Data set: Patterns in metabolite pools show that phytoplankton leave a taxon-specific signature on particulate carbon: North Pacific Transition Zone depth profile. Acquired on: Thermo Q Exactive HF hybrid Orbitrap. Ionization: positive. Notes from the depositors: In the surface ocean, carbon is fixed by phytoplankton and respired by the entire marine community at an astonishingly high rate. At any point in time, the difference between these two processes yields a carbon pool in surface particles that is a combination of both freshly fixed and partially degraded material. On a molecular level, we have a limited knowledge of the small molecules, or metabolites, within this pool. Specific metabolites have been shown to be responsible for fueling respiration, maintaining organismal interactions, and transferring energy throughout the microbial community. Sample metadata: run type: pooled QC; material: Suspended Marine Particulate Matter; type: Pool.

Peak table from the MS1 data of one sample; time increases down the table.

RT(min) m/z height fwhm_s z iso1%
0.86 256.059 6.0e4 128 - -
0.86 234.134 3.3e4 7 - -
0.86 165.139 3.2e4 14 - -
0.86 147.092 3.1e4 10 - -
0.89 197.129 3.0e4 12 - -
0.92 302.139 3.7e4 36 - -
0.92 110.080 3.6e4 38 - -
0.92 66.035 3.2e4 5 - -
0.92 210.076 3.0e4 5 - -
0.97 208.108 4.6e4 69 - -
0.97 166.109 4.5e4 51 - -
0.98 164.093 3.8e4 40 - -
0.98 331.202 3.5e4 44 - -
0.98 143.154 3.4e4 16 - -
0.98 147.055 3.2e4 7 - -
0.98 184.108 3.0e4 20 - -
1.00 177.055 3.2e4 24 - -
1.01 84.058 8.2e4 137 - -
1.03 488.844 3.9e4 42 - -
1.03 336.326 3.4e4 26 - -
1.04 214.127 4.0e4 82 - -
1.06 174.103 4.1e4 108 - -
1.06 126.086 3.4e4 49 - -
1.06 686.690 3.1e4 12 - -
1.07 199.049 5.5e4 128 - -
1.09 157.170 9.8e4 110 - -
1.09 114.128 4.5e4 18 - -
1.09 90.055 3.5e4 28 - -
1.09 396.169 3.3e4 6 - -
1.09 160.087 3.3e4 14 - -
1.10 107.050 3.7e4 8 - -
1.10 149.060 3.6e4 31 - -
1.10 131.163 3.6e4 87 - -
1.10 169.109 3.3e4 10 - -
1.12 256.300 4.4e4 87 - -
1.12 108.056 3.9e4 46 - -
1.12 145.097 3.6e4 8 - -
1.12 166.117 3.5e4 45 - -
1.13 445.667 6.7e4 45 - -
1.13 212.895 3.4e4 37 - -
